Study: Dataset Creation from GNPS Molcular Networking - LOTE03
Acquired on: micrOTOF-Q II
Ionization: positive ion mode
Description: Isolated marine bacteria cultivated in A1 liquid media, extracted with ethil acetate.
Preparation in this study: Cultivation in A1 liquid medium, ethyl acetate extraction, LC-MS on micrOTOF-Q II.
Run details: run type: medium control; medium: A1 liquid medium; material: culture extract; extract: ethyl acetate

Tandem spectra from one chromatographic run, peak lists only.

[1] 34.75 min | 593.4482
133.0841(47)
283.1792(32)
297.3123(49)
309.1913(59)
327.2043(19)
341.3465(100)
353.2278(81)
377.2191(30)
385.3719(55)
386.3808(20)
397.2565(43)
415.2679(18)
421.2382(18)
441.2843(24)
485.3182(20)
525.2649(19)
529.3480(21)
535.4449(25)
547.3447(25)
557.4409(26)
577.4862(21)
590.4614(21)
591.3767(50)
591.5665(40)

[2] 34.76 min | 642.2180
268.9762(4)
281.0523(10)
282.0500(4)
283.0388(7)
285.0098(23)
286.0092(7)
287.0020(6)
297.0866(17)
298.0770(5)
299.0610(35)
300.0671(13)
301.0597(6)
341.0231(5)
355.0742(100)
356.0718(36)
357.0772(24)
359.0351(5)
369.2343(6)
371.1051(73)
372.0993(31)
373.1005(21)
374.0930(5)
429.0950(24)
430.0896(12)
431.0932(7)
445.1262(23)
446.1203(12)
447.1150(6)
467.3768(5)
640.5464(5)

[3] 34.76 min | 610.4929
103.0420(31)
105.0645(8)
279.1354(9)
295.1749(21)
296.1734(14)
297.3041(8)
298.3369(6)
300.0653(7)
309.2892(9)
311.2938(12)
323.1773(11)
324.1774(8)
327.2133(7)
341.1868(66)
341.3501(34)
342.1793(6)
347.2552(8)
355.0750(12)
371.0974(8)
385.3768(26)
386.3756(8)
392.1339(13)
393.2023(21)
415.2647(14)
422.1894(11)
423.2043(8)
441.3309(7)
575.4273(12)
576.4507(7)
591.4990(8)
593.4659(83)
594.4645(36)
595.4820(22)
607.4028(11)
608.5321(12)
610.4968(100)

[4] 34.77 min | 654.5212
103.0449(20)
273.1728(3)
279.1548(5)
289.1264(6)
297.1699(6)
298.2985(5)
299.0421(3)
301.1433(5)
309.2559(5)
311.3002(3)
323.1606(4)
339.1979(6)
341.3486(22)
367.2037(10)
371.2443(4)
385.2058(22)
385.3804(17)
386.3638(6)
402.3929(3)
427.2596(4)
439.3399(4)
581.3368(8)
582.3409(8)
583.3274(4)
597.3828(7)
598.3694(4)
599.3943(4)
609.5485(4)
620.4920(7)
636.5247(6)
637.4848(46)
638.4865(20)
639.5055(8)
652.5493(37)
652.7269(4)
654.5210(100)

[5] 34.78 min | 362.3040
124.0776(100)
125.0807(12)
305.1675(11)
360.2705(14)
362.3074(51)

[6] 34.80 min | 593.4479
133.0860(38)
265.1613(32)
283.1714(23)
295.6931(12)
297.3142(23)
309.1864(41)
327.2004(11)
333.1945(16)
341.3413(100)
342.3410(11)
353.2247(37)
371.2390(11)
385.3709(64)
386.3726(14)
397.2466(24)
441.2747(19)
447.4163(16)
450.2699(17)
459.2924(15)
485.3106(13)
491.4467(12)
503.2942(15)
529.3335(11)
547.3394(17)
591.3735(30)

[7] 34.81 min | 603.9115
133.0885(31)
283.1624(42)
309.2080(54)
311.3196(47)
313.2457(34)
341.3452(65)
353.2166(39)
366.2677(24)
369.3683(44)
379.2881(22)
385.3620(43)
398.2677(28)
415.2440(56)
441.2625(52)
491.2558(26)
512.2850(23)
529.3998(23)
539.2618(22)
561.5173(40)
564.3363(26)
585.2828(42)
601.4575(100)
602.3702(44)

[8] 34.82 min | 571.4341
97.1012(12)
133.0883(25)
265.1725(22)
283.1915(13)
297.3102(15)
309.1917(25)
310.1914(17)
341.3463(45)
342.3450(16)
353.2336(22)
371.2299(80)
385.3566(35)
397.2357(23)
419.2225(13)
441.2859(17)
448.3907(13)
459.2920(14)
485.3234(16)
503.3215(21)
535.4792(12)
547.3484(35)
553.4341(14)
557.4067(36)
568.5965(17)
569.3110(13)
569.5319(17)
571.4292(100)

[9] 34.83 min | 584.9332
291.2296(4)
313.3157(6)
315.1797(26)
341.2121(5)
371.2418(10)
441.3277(100)
442.3268(27)
443.3403(5)
528.2975(5)
567.4632(9)
568.4545(8)
569.4756(5)
582.4898(19)
583.1925(5)

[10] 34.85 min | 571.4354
89.0546(15)
117.0895(16)
133.0893(58)
265.1664(33)
283.1746(32)
297.3269(28)
309.1954(61)
327.2085(32)
341.3403(100)
342.3523(20)
353.2157(52)
371.2261(69)
377.2231(21)
385.3695(72)
386.3669(15)
397.2473(40)
399.2560(20)
415.2634(17)
428.2748(16)
431.2450(16)
442.2991(17)
459.2792(26)
503.3131(24)
547.3457(29)
557.4030(43)
569.3264(28)
569.4781(20)
571.4269(44)

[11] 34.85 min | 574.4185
97.0981(29)
133.0820(78)
177.1137(28)
265.1634(39)
297.3090(42)
298.3140(26)
309.1897(78)
333.1931(37)
341.3357(100)
342.3527(29)
353.2190(64)
369.3679(33)
385.3766(51)
386.3696(60)
397.2437(51)
398.2659(30)
421.2439(50)
431.2664(46)
503.2964(26)
525.2910(52)
548.3250(38)
557.4125(71)
558.3958(44)
564.3604(26)
569.3083(46)
571.4285(36)
572.5190(32)

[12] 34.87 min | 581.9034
117.0947(5)
262.1286(9)
291.2295(7)
309.2003(5)
311.3271(10)
312.3298(8)
315.1853(30)
370.3806(6)
371.2261(10)
385.3720(5)
397.2563(5)
427.3073(4)
441.3238(100)
442.3186(13)
527.3357(6)
562.5060(10)
567.4714(17)
578.6611(7)
579.3851(19)
579.6556(25)
580.3887(19)

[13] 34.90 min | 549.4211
133.0855(77)
285.2768(75)
297.3194(67)
298.3358(43)
309.1906(79)
341.3398(45)
343.3289(44)
353.2272(56)
385.2489(36)
385.3597(83)
406.2635(35)
414.7436(35)
441.2833(30)
442.2863(38)
459.3304(29)
460.2883(32)
493.3428(30)
503.3055(100)
516.3294(36)
517.3582(38)
529.3235(37)
535.4410(28)
546.5031(45)
547.3492(97)
547.4871(90)

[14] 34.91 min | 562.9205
103.1053(21)
109.0996(40)
121.1171(20)
122.0610(16)
281.1701(15)
287.0797(19)
289.1219(15)
297.2398(20)
309.2626(28)
309.3864(15)
311.3269(20)
325.2068(17)
343.2291(27)
355.2652(15)
359.3395(16)
372.2556(15)
381.2582(18)
391.2453(20)
392.3244(21)
397.2434(16)
401.2202(17)
407.2573(15)
408.1699(27)
454.3096(18)
457.5015(16)
518.3827(16)
527.3057(22)
529.3187(15)
535.3097(19)
535.4536(20)
545.3461(16)
549.4693(20)
559.5697(17)
560.2903(26)
560.5153(84)
561.3942(100)

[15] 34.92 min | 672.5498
121.0657(7)
291.2316(10)
335.2494(5)
369.3726(5)
403.2324(9)
404.2427(4)
417.3848(6)
459.2873(12)
529.3822(100)
530.3810(31)
655.5245(43)
656.5256(22)
657.5126(5)
670.4233(7)
670.6151(5)
672.5421(61)

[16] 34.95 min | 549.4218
97.0990(19)
117.0887(23)
133.0910(86)
265.1629(41)
283.1781(22)
285.2804(19)
297.3086(37)
309.1946(100)
327.2054(35)
333.1924(25)
341.3488(85)
342.3400(22)
353.2256(67)
385.3613(80)
397.2488(48)
403.3735(20)
406.2755(29)
406.7481(25)
415.2610(24)
421.2554(29)
441.2839(26)
459.2916(39)
503.3032(52)
525.2971(19)
547.3490(60)

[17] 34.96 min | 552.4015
117.0932(18)
133.0852(49)
265.1641(20)
286.2892(18)
297.3116(23)
298.3321(20)
309.2025(17)
333.1927(34)
341.3365(49)
342.3492(20)
343.3281(20)
353.2322(26)
354.2346(22)
371.2349(21)
377.2277(24)
385.3698(46)
397.2615(24)
421.2388(37)
459.2747(19)
485.3321(16)
503.3147(22)
525.3054(33)
547.3462(28)
548.3492(16)
550.6265(100)

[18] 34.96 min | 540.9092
103.0746(9)
117.0886(5)
119.0561(5)
121.0695(12)
271.1537(49)
272.1621(5)
272.2746(5)
283.2507(9)
291.2211(6)
292.2377(6)
297.1861(8)
327.2025(37)
328.1905(7)
334.2523(5)
347.2647(6)
349.1405(6)
357.3434(8)
364.2583(6)
397.2954(100)
398.1478(6)
398.3025(29)
410.3455(5)
427.2457(10)
428.2599(6)
435.4098(5)
441.2513(5)
469.3749(5)
483.3131(13)
487.2872(10)
520.3350(5)
521.4518(23)
521.6070(6)
522.4161(9)
523.4293(10)
526.3851(10)
538.4834(48)

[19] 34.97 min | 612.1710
265.0214(6)
267.0031(5)
281.0509(29)
282.0555(7)
283.0366(13)
285.0149(12)
297.0836(53)
298.0868(18)
299.0646(83)
300.0680(25)
301.0617(11)
355.0722(100)
356.0723(35)
357.0732(23)
371.1030(27)
372.1052(9)
373.0911(10)
374.0995(4)
415.2571(7)

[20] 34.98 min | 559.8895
250.1404(9)
277.2246(8)
303.1365(10)
309.1911(30)
342.3656(9)
364.2847(14)
367.3548(10)
369.3656(14)
371.2115(10)
373.2302(9)
383.2475(14)
385.3848(9)
390.1813(8)
391.3074(8)
397.2643(17)
412.4521(10)
457.4581(8)
482.2798(9)
492.4408(8)
503.2639(14)
507.2691(12)
516.4312(19)
541.2824(20)
557.4407(100)
557.6727(12)

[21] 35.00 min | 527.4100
111.1172(23)
133.0935(44)
134.0914(16)
265.1702(28)
283.1807(38)
297.3265(17)
309.2078(37)
327.1978(100)
328.1935(16)
333.2035(22)
338.1985(12)
341.3627(35)
353.2167(38)
371.2276(15)
375.2182(13)
377.2182(25)
384.7335(16)
385.3644(42)
397.2463(21)
437.2478(19)
448.4051(17)
474.3169(12)
476.2951(16)
485.2892(12)
503.3167(29)
509.4156(13)
524.4869(31)
525.2964(17)
525.5029(34)

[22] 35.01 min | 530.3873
133.0914(68)
309.2014(63)
310.1897(37)
327.2045(60)
333.1780(36)
341.3466(65)
342.3475(44)
353.2057(38)
375.1977(55)
377.2169(58)
384.2375(54)
385.3562(45)
403.3925(32)
415.2575(35)
421.2584(49)
422.2356(35)
427.2547(63)
437.2693(32)
442.3381(40)
459.3148(34)
470.3482(41)
474.3200(42)
476.2858(41)
482.2848(60)
483.3017(76)
503.3093(58)
513.3954(48)
525.2872(100)
527.5178(49)
528.4603(70)

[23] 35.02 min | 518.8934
102.1330(23)
107.0765(17)
109.0602(17)
111.0886(19)
113.0527(18)
130.1501(19)
132.0757(22)
277.2441(24)
297.1759(17)
302.2084(22)
303.1729(18)
305.6991(18)
307.2069(27)
307.2882(17)
309.2494(29)
312.3415(21)
313.3396(20)
316.1471(19)
327.1502(20)
341.2705(30)
345.2610(20)
351.1718(18)
361.2438(20)
395.2963(19)
401.2350(17)
404.3343(20)
432.3507(19)
459.3214(33)
460.2733(25)
460.3932(17)
462.2562(18)
465.2654(19)
469.3187(19)
478.2595(20)
516.3259(60)
516.4483(100)

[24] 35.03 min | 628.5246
291.2244(5)
299.0768(6)
359.2098(25)
360.2115(5)
415.2595(5)
417.3799(4)
485.3512(100)
486.3526(28)
487.3546(5)
611.4930(19)
612.5029(10)
626.5258(5)
628.5175(26)

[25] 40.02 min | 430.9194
59.0091(22)
97.0729(13)
122.0987(12)
125.0535(13)
158.9686(94)
159.0912(13)
268.9520(10)
278.2776(18)
293.2656(6)
294.9338(99)
295.9027(12)
296.7725(7)
297.2351(7)
298.2168(14)
301.1404(30)
315.2646(12)
316.2737(8)
319.2150(15)
330.1494(6)
336.9409(12)
365.1523(7)
384.0849(6)
398.2859(10)
400.1072(7)
413.4151(9)
423.4221(10)
428.2692(11)
428.4030(11)
428.9793(4)
429.3292(100)

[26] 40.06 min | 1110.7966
158.9634(5)
430.9172(100)
431.9197(6)
566.8895(29)
702.8635(20)
838.8397(25)
840.8409(4)

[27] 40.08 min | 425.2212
265.1411(1)
281.1350(3)
290.1707(1)
291.1373(1)
291.8504(1)
301.1333(1)
302.1385(2)
306.9742(1)
309.1260(1)
313.2690(1)
326.2784(2)
327.1376(2)
343.1292(1)
344.2345(1)
357.2823(1)
365.1975(17)
366.1975(4)
367.2182(1)
368.2424(1)
369.1339(2)
383.2072(1)
385.1749(4)
389.2549(1)
394.8850(1)
423.1326(1)
423.3133(6)
425.2238(100)

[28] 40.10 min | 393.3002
97.1006(2)
98.0989(2)
103.0623(5)
121.0253(6)
129.9970(3)
131.0588(4)
149.0185(10)
249.1568(1)
257.1088(3)
259.2169(2)
265.1590(2)
280.0613(5)
290.2212(4)
299.1795(4)
301.1472(7)
302.9501(1)
307.1227(3)
311.0919(4)
313.0887(4)
328.0793(4)
331.2871(4)
337.0837(1)
341.1167(1)
350.0710(3)
351.0898(4)
353.3889(1)
353.7597(3)
355.2399(5)
360.0929(3)
369.1363(5)
378.0168(4)
379.2846(4)
391.3013(4)
393.2990(100)

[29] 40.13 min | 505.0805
99.0804(17)
110.1079(15)
158.9674(16)
259.2184(15)
274.1377(17)
289.2058(13)
292.1089(17)
292.2882(17)
293.0813(16)
293.1523(12)
301.1373(100)
302.1242(26)
309.1784(13)
311.2261(17)
313.2086(12)
315.1691(18)
316.1664(14)
329.1767(32)
330.9895(12)
332.1812(12)
351.1129(19)
371.1321(18)
374.1169(13)
385.1752(16)
391.9873(12)
393.1295(13)
393.2928(12)
407.1648(12)
417.1922(16)
433.2563(16)
463.3212(14)
473.1845(15)
481.1081(16)
485.1289(19)
494.9148(15)
503.4571(15)

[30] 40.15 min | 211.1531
94.0629(12)
96.0608(4)
97.0413(11)
98.0576(100)
99.0694(7)
101.0281(5)
110.0650(7)
111.1099(6)
114.0265(6)
114.0965(15)
115.0544(65)
116.0531(17)
125.0748(7)
131.0920(7)
138.1339(10)
140.0488(7)
142.0738(16)
151.0755(8)
155.1541(5)
158.0601(11)
167.0668(10)

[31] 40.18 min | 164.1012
92.0489(5)
96.0822(26)
100.0754(38)
103.0381(7)
104.9503(8)
105.0016(12)
105.0780(100)
105.9885(8)
106.0549(22)
112.9194(9)
123.0656(24)

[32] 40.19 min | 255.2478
96.0682(22)
98.0581(17)
105.0753(23)
121.1037(15)
130.1647(100)
131.1401(5)
135.1001(17)
156.1391(17)
158.0930(13)
253.0927(7)

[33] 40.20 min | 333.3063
75.9072(13)
107.0710(17)
116.0535(14)
119.0819(14)
249.0935(20)
270.0068(21)
290.9986(18)
293.2482(13)
300.1643(15)
301.2025(9)
302.0086(19)
303.1660(11)
315.2292(11)
316.1985(19)
331.2259(100)
331.7381(11)

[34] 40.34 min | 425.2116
103.0683(1)
107.9766(1)
271.0310(1)
281.1341(4)
284.0471(2)
285.0427(1)
285.1509(1)
288.0671(1)
288.1658(2)
289.2123(1)
291.1346(1)
295.0791(1)
301.1400(1)
301.2722(1)
302.1719(1)
308.0701(1)
313.1445(1)
320.2646(1)
327.1573(2)
340.0496(1)
352.0611(1)
363.3553(1)
365.0577(1)
365.1929(15)
366.1924(6)
367.1935(2)
369.1778(1)
371.0834(1)
373.2675(1)
378.8931(2)
379.1254(1)
382.2620(1)
382.9970(1)
385.2291(1)
423.3283(5)
425.2174(100)

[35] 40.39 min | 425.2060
105.0623(6)
109.1004(13)
141.1104(10)
154.0587(8)
215.0819(8)
270.7947(5)
280.1287(6)
281.1188(26)
283.0963(11)
283.2187(9)
287.2197(5)
289.1136(7)
290.2077(9)
296.2001(5)
300.8422(5)
301.1434(15)
309.1126(18)
317.1528(7)
327.1014(10)
331.2161(6)
334.0526(10)
354.2624(6)
358.0482(9)
365.1979(100)
366.1951(21)
367.8813(7)
369.2465(7)
373.2047(8)
383.1928(9)
384.0571(12)
388.3775(6)
393.2428(10)
398.0014(8)
406.2086(8)
423.0912(8)
423.3120(53)

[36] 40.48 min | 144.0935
74.7379(6)
102.8323(7)
112.0433(30)
113.0356(100)
115.3282(8)
126.0404(23)
142.4343(16)

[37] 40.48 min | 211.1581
91.0528(7)
95.0723(5)
97.0274(9)
98.0593(100)
99.0803(6)
105.0588(5)
107.0979(4)
110.0553(6)
114.0850(25)
115.0615(33)
117.0672(14)
122.0679(7)
140.0387(11)
153.0806(7)
155.1995(8)
168.0683(5)
193.0760(6)

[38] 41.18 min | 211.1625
96.0823(6)
97.0490(7)
98.0552(50)
99.0595(5)
100.0981(5)
101.0446(5)
105.0464(6)
108.0739(5)
109.0867(8)
113.0434(6)
114.0934(32)
115.0540(100)
116.0561(10)
121.0572(7)
127.0842(10)
131.0774(5)
135.0902(4)
138.1299(7)
140.0497(11)
141.0565(6)
155.1367(6)
159.0719(4)
167.0651(7)
169.0774(9)
183.1547(12)
